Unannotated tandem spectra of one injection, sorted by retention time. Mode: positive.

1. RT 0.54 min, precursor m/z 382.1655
Mz 84.960 Int 59
Mz 138.023 Int 46
Mz 156.034 Int 113
Mz 157.039 Int 17
Mz 174.044 Int 72
Mz 184.028 Int 920
Mz 185.030 Int 70
Mz 192.055 Int 31
Mz 202.039 Int 999
Mz 203.042 Int 70
Mz 204.042 Int 15
Mz 206.031 Int 13
Mz 220.049 Int 390
Mz 221.054 Int 19
Mz 255.103 Int 28
Mz 273.115 Int 19
Mz 283.096 Int 170
Mz 284.101 Int 22
Mz 301.108 Int 35

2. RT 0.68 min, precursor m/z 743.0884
Mz 105.069 Int 101
Mz 106.074 Int 28
Mz 122.058 Int 39
Mz 122.096 Int 112
Mz 540.001 Int 18
Mz 622.029 Int 999
Mz 623.033 Int 157
Mz 624.039 Int 27
Mz 644.013 Int 101

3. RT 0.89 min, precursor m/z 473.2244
Mz 116.051 Int 28
Mz 116.072 Int 103
Mz 129.107 Int 29
Mz 134.086 Int 32
Mz 195.076 Int 627
Mz 196.087 Int 42
Mz 213.085 Int 44
Mz 215.142 Int 37
Mz 223.070 Int 999
Mz 224.075 Int 181
Mz 232.141 Int 57
Mz 241.085 Int 39
Mz 249.063 Int 28
Mz 294.145 Int 92
Mz 295.152 Int 32
Mz 322.141 Int 78
Mz 375.206 Int 33

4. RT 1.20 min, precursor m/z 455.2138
Mz 116.071 Int 123
Mz 121.079 Int 26
Mz 133.076 Int 27
Mz 161.072 Int 22
Mz 166.051 Int 39
Mz 167.083 Int 19
Mz 195.077 Int 604
Mz 196.081 Int 85
Mz 213.085 Int 21
Mz 215.142 Int 25
Mz 223.072 Int 999
Mz 224.074 Int 151
Mz 225.077 Int 22
Mz 294.143 Int 58
Mz 295.149 Int 27
Mz 322.136 Int 40

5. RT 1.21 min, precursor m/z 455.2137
Mz 116.071 Int 116
Mz 149.076 Int 23
Mz 161.073 Int 41
Mz 166.050 Int 51
Mz 195.076 Int 738
Mz 196.079 Int 93
Mz 213.087 Int 32
Mz 223.072 Int 999
Mz 224.073 Int 142
Mz 232.141 Int 35
Mz 294.145 Int 127
Mz 295.151 Int 26
Mz 322.141 Int 115

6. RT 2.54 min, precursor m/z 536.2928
Mz 127.086 Int 20
Mz 129.100 Int 20
Mz 161.029 Int 20
Mz 173.092 Int 18
Mz 183.113 Int 18
Mz 195.073 Int 18
Mz 200.138 Int 36
Mz 204.985 Int 21
Mz 205.018 Int 701
Mz 206.023 Int 45
Mz 223.027 Int 999
Mz 224.033 Int 72
Mz 228.134 Int 15
Mz 241.039 Int 795
Mz 242.041 Int 71
Mz 259.049 Int 110
Mz 371.081 Int 712
Mz 372.084 Int 210
Mz 389.089 Int 99
Mz 390.096 Int 27
Mz 533.212 Int 17

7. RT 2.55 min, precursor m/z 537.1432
Mz 161.030 Int 13
Mz 205.018 Int 758
Mz 206.021 Int 77
Mz 207.021 Int 21
Mz 223.028 Int 999
Mz 224.032 Int 71
Mz 225.029 Int 20
Mz 227.021 Int 12
Mz 241.039 Int 734
Mz 242.042 Int 100
Mz 243.040 Int 12
Mz 245.032 Int 13
Mz 259.049 Int 157
Mz 260.053 Int 16
Mz 371.080 Int 506
Mz 372.084 Int 100
Mz 373.083 Int 21
Mz 389.091 Int 92
Mz 390.090 Int 23

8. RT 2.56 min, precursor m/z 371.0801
Mz 70.064 Int 19
Mz 86.097 Int 13
Mz 102.055 Int 14
Mz 116.072 Int 27
Mz 120.080 Int 49
Mz 127.085 Int 17
Mz 128.072 Int 17
Mz 132.996 Int 61
Mz 136.076 Int 22
Mz 151.007 Int 23
Mz 161.028 Int 130
Mz 163.977 Int 17
Mz 169.017 Int 30
Mz 177.023 Int 23
Mz 177.989 Int 14
Mz 179.035 Int 18
Mz 182.020 Int 16
Mz 183.037 Int 17
Mz 191.006 Int 18
Mz 195.033 Int 24
Mz 196.004 Int 14
Mz 197.050 Int 42
Mz 199.028 Int 15
Mz 205.017 Int 771
Mz 206.020 Int 73
Mz 209.012 Int 16
Mz 213.045 Int 16
Mz 215.057 Int 24
Mz 223.028 Int 999
Mz 224.032 Int 97
Mz 231.057 Int 17
Mz 241.038 Int 703
Mz 242.042 Int 76
Mz 243.040 Int 23
Mz 259.050 Int 153
Mz 260.052 Int 16

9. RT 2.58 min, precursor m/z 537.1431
Mz 205.017 Int 786
Mz 206.020 Int 78
Mz 207.019 Int 21
Mz 209.011 Int 12
Mz 223.028 Int 999
Mz 224.033 Int 105
Mz 225.029 Int 28
Mz 241.038 Int 804
Mz 242.041 Int 84
Mz 243.046 Int 16
Mz 259.049 Int 114
Mz 371.081 Int 583
Mz 372.083 Int 93
Mz 373.083 Int 16
Mz 375.071 Int 12
Mz 389.091 Int 99
Mz 390.094 Int 20

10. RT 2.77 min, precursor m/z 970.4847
Mz 173.094 Int 81
Mz 286.145 Int 77
Mz 300.157 Int 58
Mz 301.111 Int 75
Mz 327.202 Int 61
Mz 399.114 Int 71
Mz 400.184 Int 86
Mz 480.166 Int 57
Mz 485.273 Int 56
Mz 487.186 Int 120
Mz 514.277 Int 56
Mz 569.217 Int 125
Mz 570.216 Int 85
Mz 583.240 Int 58
Mz 586.247 Int 257
Mz 587.255 Int 63
Mz 610.277 Int 56
Mz 628.294 Int 96
Mz 668.282 Int 86
Mz 669.293 Int 65
Mz 671.335 Int 155
Mz 682.317 Int 147
Mz 683.300 Int 61
Mz 685.320 Int 56
Mz 699.334 Int 494
Mz 700.332 Int 189
Mz 701.332 Int 58
Mz 770.409 Int 129
Mz 771.415 Int 58
Mz 780.389 Int 68
Mz 781.377 Int 166
Mz 782.375 Int 110
Mz 798.398 Int 999
Mz 799.397 Int 467
Mz 800.404 Int 98
Mz 970.473 Int 365

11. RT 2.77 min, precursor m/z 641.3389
Mz 72.080 Int 45
Mz 127.085 Int 119
Mz 136.076 Int 212
Mz 157.098 Int 100
Mz 162.057 Int 97
Mz 173.093 Int 63
Mz 189.088 Int 52
Mz 197.129 Int 60
Mz 206.117 Int 254
Mz 207.119 Int 64
Mz 213.127 Int 88
Mz 216.106 Int 68
Mz 217.153 Int 139
Mz 233.124 Int 66
Mz 234.112 Int 189
Mz 235.146 Int 300
Mz 243.135 Int 54
Mz 244.100 Int 238
Mz 256.162 Int 97
Mz 261.124 Int 999
Mz 262.130 Int 187
Mz 279.133 Int 68
Mz 282.184 Int 47
Mz 360.193 Int 129
Mz 361.196 Int 78
Mz 386.220 Int 46
Mz 396.216 Int 64
Mz 415.193 Int 45
Mz 464.187 Int 46
Mz 477.247 Int 58
Mz 602.013 Int 45
Mz 603.022 Int 54
Mz 638.305 Int 47

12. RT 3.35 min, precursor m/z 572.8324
Mz 86.097 Int 119
Mz 101.071 Int 48
Mz 120.085 Int 28
Mz 129.102 Int 46
Mz 130.088 Int 27
Mz 142.125 Int 42
Mz 143.118 Int 56
Mz 147.112 Int 104
Mz 155.118 Int 32
Mz 169.134 Int 33
Mz 184.072 Int 39
Mz 187.144 Int 999
Mz 188.147 Int 66
Mz 195.041 Int 27
Mz 197.128 Int 31
Mz 199.180 Int 35
Mz 200.139 Int 28
Mz 201.126 Int 38
Mz 212.066 Int 48
Mz 215.139 Int 180
Mz 228.134 Int 42
Mz 229.091 Int 111
Mz 230.078 Int 59
Mz 260.202 Int 93
Mz 312.157 Int 27
Mz 313.162 Int 29
Mz 327.098 Int 31
Mz 344.122 Int 143
Mz 373.280 Int 30
Mz 412.183 Int 35
Mz 440.178 Int 36
Mz 457.202 Int 32
Mz 474.333 Int 67
Mz 523.217 Int 55
Mz 540.252 Int 31
Mz 558.251 Int 37

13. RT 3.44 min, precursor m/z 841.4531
Mz 70.066 Int 51
Mz 116.072 Int 23
Mz 136.074 Int 22
Mz 147.072 Int 21
Mz 173.090 Int 53
Mz 227.180 Int 35
Mz 323.210 Int 27
Mz 351.206 Int 56
Mz 501.232 Int 20
Mz 563.356 Int 29
Mz 564.359 Int 25
Mz 629.329 Int 116
Mz 630.336 Int 53
Mz 841.453 Int 999

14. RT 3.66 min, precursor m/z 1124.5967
Mz 214.117 Int 81
Mz 215.141 Int 579
Mz 216.140 Int 54
Mz 370.141 Int 76
Mz 388.149 Int 57
Mz 424.259 Int 49
Mz 425.274 Int 396
Mz 426.278 Int 61
Mz 430.192 Int 52
Mz 442.197 Int 47
Mz 469.217 Int 43
Mz 487.217 Int 65
Mz 524.343 Int 102
Mz 529.268 Int 50
Mz 567.211 Int 45
Mz 581.383 Int 68
Mz 583.256 Int 47
Mz 584.233 Int 113
Mz 601.263 Int 77
Mz 655.305 Int 47
Mz 665.293 Int 89
Mz 666.274 Int 79
Mz 672.328 Int 91
Mz 682.319 Int 59
Mz 683.302 Int 532
Mz 684.303 Int 119
Mz 685.305 Int 56
Mz 697.346 Int 47
Mz 700.328 Int 999
Mz 701.330 Int 232
Mz 702.345 Int 70
Mz 797.373 Int 59
Mz 893.446 Int 55
Mz 910.462 Int 239
Mz 911.475 Int 158
Mz 1124.594 Int 596

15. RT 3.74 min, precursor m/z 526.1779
Mz 86.098 Int 18
Mz 115.088 Int 35
Mz 116.072 Int 30
Mz 130.064 Int 17
Mz 337.255 Int 15
Mz 343.159 Int 16
Mz 351.163 Int 15
Mz 369.173 Int 47
Mz 371.219 Int 19
Mz 375.185 Int 27
Mz 387.187 Int 89
Mz 405.197 Int 61
Mz 406.207 Int 26
Mz 407.201 Int 15
Mz 423.207 Int 42
Mz 443.135 Int 20
Mz 467.137 Int 42
Mz 469.340 Int 18
Mz 473.170 Int 15
Mz 485.151 Int 569
Mz 486.155 Int 146
Mz 487.149 Int 90
Mz 503.162 Int 999
Mz 504.166 Int 239
Mz 505.159 Int 132
Mz 507.145 Int 21
Mz 521.174 Int 50
Mz 522.169 Int 22
Mz 523.308 Int 15

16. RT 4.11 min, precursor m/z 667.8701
Mz 70.066 Int 95
Mz 169.135 Int 48
Mz 183.152 Int 168
Mz 197.130 Int 49
Mz 200.071 Int 32
Mz 211.143 Int 93
Mz 214.122 Int 74
Mz 229.156 Int 999
Mz 230.157 Int 158
Mz 231.157 Int 35
Mz 259.109 Int 41
Mz 308.199 Int 42
Mz 316.145 Int 32
Mz 350.677 Int 30
Mz 370.131 Int 63
Mz 407.264 Int 41
Mz 424.181 Int 35
Mz 425.271 Int 39
Mz 452.197 Int 33
Mz 566.228 Int 32
Mz 622.030 Int 291
Mz 623.034 Int 32
Mz 635.276 Int 33

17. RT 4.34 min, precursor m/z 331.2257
Mz 105.034 Int 38
Mz 117.056 Int 37
Mz 121.010 Int 60
Mz 144.140 Int 37
Mz 148.022 Int 111
Mz 149.007 Int 57
Mz 149.059 Int 81
Mz 153.017 Int 54
Mz 167.015 Int 31
Mz 195.010 Int 53
Mz 215.068 Int 56
Mz 271.060 Int 999
Mz 272.064 Int 94
Mz 273.062 Int 32
Mz 309.008 Int 144
Mz 310.012 Int 87
Mz 327.015 Int 152
Mz 328.022 Int 69

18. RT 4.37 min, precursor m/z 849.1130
Mz 173.092 Int 63
Mz 271.059 Int 416
Mz 272.067 Int 48
Mz 309.008 Int 188
Mz 327.017 Int 267
Mz 328.029 Int 46
Mz 345.029 Int 397
Mz 363.041 Int 630
Mz 364.036 Int 82
Mz 565.067 Int 43
Mz 579.062 Int 999
Mz 580.063 Int 235
Mz 581.051 Int 46
Mz 597.068 Int 873
Mz 598.078 Int 317
Mz 599.081 Int 51

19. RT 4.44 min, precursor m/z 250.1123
Mz 107.037 Int 20
Mz 134.047 Int 402
Mz 135.046 Int 31
Mz 149.995 Int 35
Mz 152.060 Int 45
Mz 165.022 Int 147
Mz 166.027 Int 17
Mz 167.024 Int 34
Mz 182.050 Int 999
Mz 183.050 Int 64
Mz 184.045 Int 38
Mz 194.049 Int 88
Mz 204.137 Int 18
Mz 250.113 Int 37

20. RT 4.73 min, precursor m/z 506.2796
Mz 145.102 Int 18
Mz 147.118 Int 29
Mz 157.101 Int 21
Mz 159.118 Int 54
Mz 167.103 Int 17
Mz 185.131 Int 32
Mz 187.149 Int 21
Mz 193.123 Int 26
Mz 201.167 Int 18
Mz 211.147 Int 18
Mz 213.165 Int 37
Mz 223.168 Int 18
Mz 229.163 Int 20
Mz 245.152 Int 69
Mz 247.169 Int 22
Mz 259.166 Int 49
Mz 261.184 Int 18
Mz 273.183 Int 21
Mz 319.246 Int 35
Mz 337.254 Int 54
Mz 355.264 Int 999
Mz 356.155 Int 19
Mz 356.266 Int 297
Mz 357.270 Int 39
Mz 373.274 Int 118
Mz 374.275 Int 22
Mz 413.267 Int 196
Mz 431.274 Int 58

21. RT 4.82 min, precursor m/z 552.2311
Mz 105.071 Int 64
Mz 107.087 Int 107
Mz 135.116 Int 52
Mz 136.921 Int 68
Mz 163.147 Int 52
Mz 175.147 Int 72
Mz 215.176 Int 55
Mz 393.213 Int 413
Mz 395.225 Int 750
Mz 396.230 Int 198
Mz 411.222 Int 255
Mz 412.181 Int 72
Mz 412.229 Int 89
Mz 413.236 Int 999
Mz 414.242 Int 194
Mz 415.239 Int 70
Mz 429.231 Int 161
Mz 431.247 Int 356
Mz 432.261 Int 107
Mz 447.251 Int 51
Mz 463.239 Int 72
Mz 491.175 Int 59
Mz 493.196 Int 880
Mz 494.195 Int 201
Mz 495.205 Int 60
Mz 497.178 Int 60
Mz 509.185 Int 200
Mz 510.188 Int 64
Mz 511.205 Int 745
Mz 512.202 Int 172
Mz 513.215 Int 60
Mz 527.198 Int 214
Mz 528.214 Int 78

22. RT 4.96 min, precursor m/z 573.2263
Mz 164.922 Int 67
Mz 166.085 Int 124
Mz 283.057 Int 125
Mz 448.051 Int 39
Mz 448.141 Int 999
Mz 449.140 Int 259
Mz 450.140 Int 54
Mz 456.345 Int 40
Mz 515.217 Int 32
Mz 529.222 Int 43

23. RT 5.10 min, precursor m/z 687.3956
Mz 81.073 Int 45
Mz 175.149 Int 48
Mz 195.136 Int 56
Mz 247.168 Int 90
Mz 261.188 Int 45
Mz 275.202 Int 58
Mz 339.271 Int 168
Mz 357.280 Int 999
Mz 358.282 Int 384
Mz 359.281 Int 71

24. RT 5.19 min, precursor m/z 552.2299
Mz 109.099 Int 29
Mz 119.087 Int 24
Mz 163.147 Int 58
Mz 175.146 Int 29
Mz 201.166 Int 70
Mz 269.105 Int 31
Mz 331.055 Int 48
Mz 331.161 Int 43
Mz 335.050 Int 27
Mz 349.065 Int 37
Mz 357.275 Int 50
Mz 395.226 Int 792
Mz 396.229 Int 227
Mz 397.225 Int 30
Mz 411.218 Int 33
Mz 413.237 Int 999
Mz 414.241 Int 194
Mz 415.240 Int 61
Mz 431.246 Int 324
Mz 432.250 Int 100
Mz 449.259 Int 34
Mz 465.246 Int 34
Mz 475.170 Int 43
Mz 493.193 Int 983
Mz 494.197 Int 341
Mz 495.192 Int 104
Mz 496.194 Int 27
Mz 511.204 Int 905
Mz 512.206 Int 201
Mz 513.205 Int 77
Mz 514.204 Int 25
Mz 515.191 Int 38
Mz 529.216 Int 415
Mz 530.216 Int 145
Mz 531.220 Int 37
Mz 547.212 Int 26

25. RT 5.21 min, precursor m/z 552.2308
Mz 107.084 Int 19
Mz 109.104 Int 20
Mz 112.075 Int 29
Mz 135.117 Int 24
Mz 147.116 Int 32
Mz 175.110 Int 69
Mz 272.994 Int 22
Mz 339.268 Int 28
Mz 357.274 Int 75
Mz 358.289 Int 21
Mz 395.161 Int 19
Mz 395.226 Int 624
Mz 396.229 Int 208
Mz 397.229 Int 27
Mz 397.271 Int 24
Mz 413.237 Int 869
Mz 414.239 Int 243
Mz 415.241 Int 31
Mz 431.248 Int 323
Mz 432.248 Int 88
Mz 447.235 Int 22
Mz 449.256 Int 96
Mz 450.262 Int 27
Mz 475.181 Int 38
Mz 493.193 Int 727
Mz 494.198 Int 199
Mz 495.193 Int 70
Mz 511.143 Int 27
Mz 511.204 Int 999
Mz 512.208 Int 196
Mz 513.207 Int 103
Mz 529.214 Int 673
Mz 530.220 Int 219
Mz 531.212 Int 68
Mz 547.226 Int 206
Mz 548.232 Int 66

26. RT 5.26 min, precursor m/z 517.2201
Mz 142.939 Int 999
Mz 144.934 Int 112
Mz 251.183 Int 39
Mz 397.277 Int 135
Mz 398.271 Int 43
Mz 517.215 Int 51

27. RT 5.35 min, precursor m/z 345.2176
Mz 146.061 Int 232
Mz 147.056 Int 275
Mz 158.060 Int 48
Mz 161.072 Int 178
Mz 170.060 Int 59
Mz 172.041 Int 49
Mz 184.075 Int 121
Mz 187.087 Int 56
Mz 198.053 Int 66
Mz 199.093 Int 77
Mz 200.095 Int 85
Mz 201.064 Int 93
Mz 201.096 Int 78
Mz 205.062 Int 70
Mz 206.070 Int 193
Mz 207.075 Int 66
Mz 212.064 Int 49
Mz 216.067 Int 102
Mz 219.075 Int 233
Mz 284.203 Int 458
Mz 285.196 Int 999
Mz 286.198 Int 236
Mz 310.178 Int 68
Mz 327.212 Int 52
Mz 345.222 Int 273

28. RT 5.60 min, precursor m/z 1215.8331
Mz 431.249 Int 13
Mz 805.530 Int 39
Mz 806.534 Int 18
Mz 823.541 Int 999
Mz 824.544 Int 512
Mz 825.547 Int 156
Mz 826.550 Int 30
Mz 827.533 Int 16
Mz 841.552 Int 22
Mz 842.558 Int 15
Mz 1215.835 Int 27

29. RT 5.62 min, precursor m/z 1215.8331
Mz 805.530 Int 21
Mz 821.524 Int 190
Mz 822.529 Int 93
Mz 823.540 Int 999
Mz 824.544 Int 538
Mz 825.548 Int 153
Mz 826.551 Int 32
Mz 827.538 Int 20
Mz 1215.837 Int 17

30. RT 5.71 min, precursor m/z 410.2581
Mz 133.104 Int 522
Mz 145.101 Int 899
Mz 146.110 Int 451
Mz 147.116 Int 435
Mz 159.118 Int 472
Mz 161.134 Int 334
Mz 173.131 Int 351
Mz 177.128 Int 347
Mz 183.120 Int 380
Mz 197.129 Int 435
Mz 199.148 Int 878
Mz 201.164 Int 422
Mz 227.180 Int 318
Mz 229.156 Int 322
Mz 245.155 Int 514
Mz 253.198 Int 347
Mz 309.257 Int 999
Mz 310.266 Int 556
Mz 326.250 Int 355
Mz 327.258 Int 443
Mz 337.253 Int 380
Mz 355.265 Int 919
Mz 373.264 Int 602

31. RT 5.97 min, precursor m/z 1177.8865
Mz 195.138 Int 12
Mz 215.180 Int 10
Mz 243.212 Int 12
Mz 321.258 Int 12
Mz 339.269 Int 91
Mz 340.273 Int 22
Mz 357.280 Int 999
Mz 357.816 Int 12
Mz 358.283 Int 394
Mz 359.286 Int 49
Mz 375.290 Int 272
Mz 376.293 Int 72
Mz 377.296 Int 10
Mz 393.300 Int 32
Mz 767.582 Int 46
Mz 768.586 Int 24
Mz 785.593 Int 228
Mz 786.596 Int 126
Mz 787.600 Int 34

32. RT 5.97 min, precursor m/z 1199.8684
Mz 357.280 Int 21
Mz 413.267 Int 13
Mz 415.283 Int 999
Mz 416.286 Int 263
Mz 417.290 Int 41
Mz 433.293 Int 144
Mz 434.297 Int 36
Mz 608.420 Int 17
Mz 608.922 Int 14
Mz 807.575 Int 195
Mz 808.577 Int 108
Mz 809.580 Int 28

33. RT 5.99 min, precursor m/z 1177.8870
Mz 195.138 Int 11
Mz 243.211 Int 11
Mz 321.259 Int 11
Mz 339.269 Int 81
Mz 340.272 Int 21
Mz 357.280 Int 999
Mz 357.816 Int 10
Mz 358.283 Int 340
Mz 359.286 Int 44
Mz 375.290 Int 231
Mz 376.293 Int 62
Mz 393.300 Int 26
Mz 767.582 Int 34
Mz 768.586 Int 20
Mz 785.593 Int 175
Mz 786.597 Int 96
Mz 787.600 Int 26

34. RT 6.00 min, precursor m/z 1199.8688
Mz 357.280 Int 24
Mz 413.267 Int 134
Mz 414.271 Int 35
Mz 415.283 Int 999
Mz 416.286 Int 260
Mz 417.289 Int 42
Mz 433.293 Int 137
Mz 434.296 Int 35
Mz 608.420 Int 16
Mz 608.921 Int 16
Mz 807.574 Int 186
Mz 808.578 Int 105
Mz 809.581 Int 28

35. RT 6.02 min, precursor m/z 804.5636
Mz 337.253 Int 11
Mz 355.265 Int 31
Mz 356.266 Int 22
Mz 357.279 Int 130
Mz 358.283 Int 45
Mz 373.273 Int 25
Mz 374.279 Int 15
Mz 408.312 Int 19
Mz 409.314 Int 20
Mz 410.259 Int 27
Mz 410.762 Int 12
Mz 411.264 Int 20
Mz 411.767 Int 12
Mz 413.267 Int 999
Mz 414.270 Int 256
Mz 415.282 Int 414
Mz 416.286 Int 74
Mz 433.293 Int 54
Mz 447.244 Int 16
Mz 608.418 Int 11

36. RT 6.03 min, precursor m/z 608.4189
Mz 121.102 Int 28
Mz 173.132 Int 33
Mz 189.165 Int 31
Mz 215.180 Int 62
Mz 221.153 Int 41
Mz 229.198 Int 29
Mz 243.211 Int 27
Mz 247.171 Int 54
Mz 275.200 Int 58
Mz 337.254 Int 64
Mz 339.265 Int 44
Mz 355.263 Int 170
Mz 357.278 Int 999
Mz 358.284 Int 208
Mz 359.283 Int 62
Mz 392.248 Int 90
Mz 392.748 Int 41
Mz 401.251 Int 159
Mz 401.754 Int 42
Mz 402.259 Int 73
Mz 403.762 Int 32
Mz 410.258 Int 313
Mz 410.758 Int 196
Mz 411.265 Int 189
Mz 413.235 Int 60
Mz 429.231 Int 393
Mz 430.235 Int 70
Mz 431.246 Int 184
Mz 447.245 Int 581
Mz 448.248 Int 173
Mz 449.253 Int 184
Mz 450.255 Int 44
Mz 465.253 Int 178
Mz 466.257 Int 55
Mz 467.266 Int 43
Mz 468.273 Int 30

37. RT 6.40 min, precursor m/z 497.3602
Mz 95.085 Int 78
Mz 105.069 Int 51
Mz 107.087 Int 88
Mz 109.101 Int 60
Mz 111.081 Int 48
Mz 121.102 Int 58
Mz 123.116 Int 35
Mz 133.100 Int 62
Mz 135.117 Int 43
Mz 139.115 Int 39
Mz 147.117 Int 93
Mz 149.098 Int 43
Mz 151.113 Int 51
Mz 161.131 Int 62
Mz 162.136 Int 46
Mz 163.153 Int 41
Mz 173.132 Int 71
Mz 175.147 Int 73
Mz 177.163 Int 45
Mz 184.073 Int 100
Mz 189.165 Int 77
Mz 201.166 Int 33
Mz 203.183 Int 65
Mz 207.175 Int 53
Mz 215.183 Int 40
Mz 219.174 Int 37
Mz 227.179 Int 36
Mz 233.196 Int 45
Mz 245.189 Int 54
Mz 263.205 Int 74
Mz 273.217 Int 46
Mz 409.345 Int 34
Mz 421.351 Int 80
Mz 439.358 Int 107
Mz 457.368 Int 57
Mz 497.362 Int 999

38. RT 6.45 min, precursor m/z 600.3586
Mz 541.317 Int 31
Mz 559.332 Int 315
Mz 560.337 Int 150
Mz 561.355 Int 39
Mz 577.341 Int 999
Mz 578.344 Int 441
Mz 579.345 Int 80
Mz 585.326 Int 47
Mz 595.353 Int 339
Mz 596.358 Int 126
Mz 597.352 Int 43
Mz 598.364 Int 36

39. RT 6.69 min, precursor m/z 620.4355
Mz 125.990 Int 31
Mz 133.086 Int 25
Mz 185.951 Int 26
Mz 233.194 Int 27
Mz 267.943 Int 36
Mz 269.939 Int 59
Mz 274.934 Int 39
Mz 287.949 Int 26
Mz 289.943 Int 86
Mz 290.006 Int 26
Mz 290.928 Int 32
Mz 311.949 Int 35
Mz 329.954 Int 36
Mz 331.953 Int 110
Mz 333.951 Int 35
Mz 351.961 Int 67
Mz 353.958 Int 38
Mz 371.973 Int 38
Mz 373.963 Int 48
Mz 393.971 Int 218
Mz 395.966 Int 36
Mz 411.982 Int 41
Mz 413.979 Int 147
Mz 415.975 Int 114
Mz 455.989 Int 194
Mz 457.984 Int 65
Mz 475.994 Int 191
Mz 477.990 Int 379
Mz 478.994 Int 48
Mz 494.009 Int 26
Mz 519.991 Int 27
Mz 540.008 Int 999
Mz 541.008 Int 106
Mz 558.017 Int 301
Mz 559.020 Int 39
Mz 602.025 Int 47

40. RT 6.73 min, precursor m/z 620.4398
Mz 125.992 Int 79
Mz 168.002 Int 23
Mz 245.939 Int 29
Mz 269.940 Int 62
Mz 274.937 Int 24
Mz 287.949 Int 40
Mz 289.945 Int 76
Mz 290.005 Int 24
Mz 290.925 Int 49
Mz 291.940 Int 50
Mz 329.955 Int 31
Mz 331.954 Int 117
Mz 333.949 Int 55
Mz 336.949 Int 25
Mz 351.961 Int 68
Mz 352.944 Int 24
Mz 353.957 Int 54
Mz 373.969 Int 53
Mz 391.976 Int 40
Mz 393.970 Int 219
Mz 395.969 Int 49
Mz 411.983 Int 35
Mz 413.977 Int 166
Mz 414.977 Int 33
Mz 415.970 Int 133
Mz 455.987 Int 195
Mz 457.983 Int 60
Mz 475.993 Int 319
Mz 476.994 Int 30
Mz 477.990 Int 457
Mz 478.989 Int 53
Mz 494.007 Int 24
Mz 540.006 Int 999
Mz 541.008 Int 121
Mz 558.016 Int 369
Mz 559.026 Int 47

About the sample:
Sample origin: Acinonyx jubatus
MS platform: maXis
Study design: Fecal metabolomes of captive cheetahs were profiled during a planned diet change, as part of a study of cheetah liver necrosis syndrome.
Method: C18 UHPLC, maXis Q-TOF, positive mode
Extract: 50% methanol
Material: feces
Treatment: diet transition phase 3
Project: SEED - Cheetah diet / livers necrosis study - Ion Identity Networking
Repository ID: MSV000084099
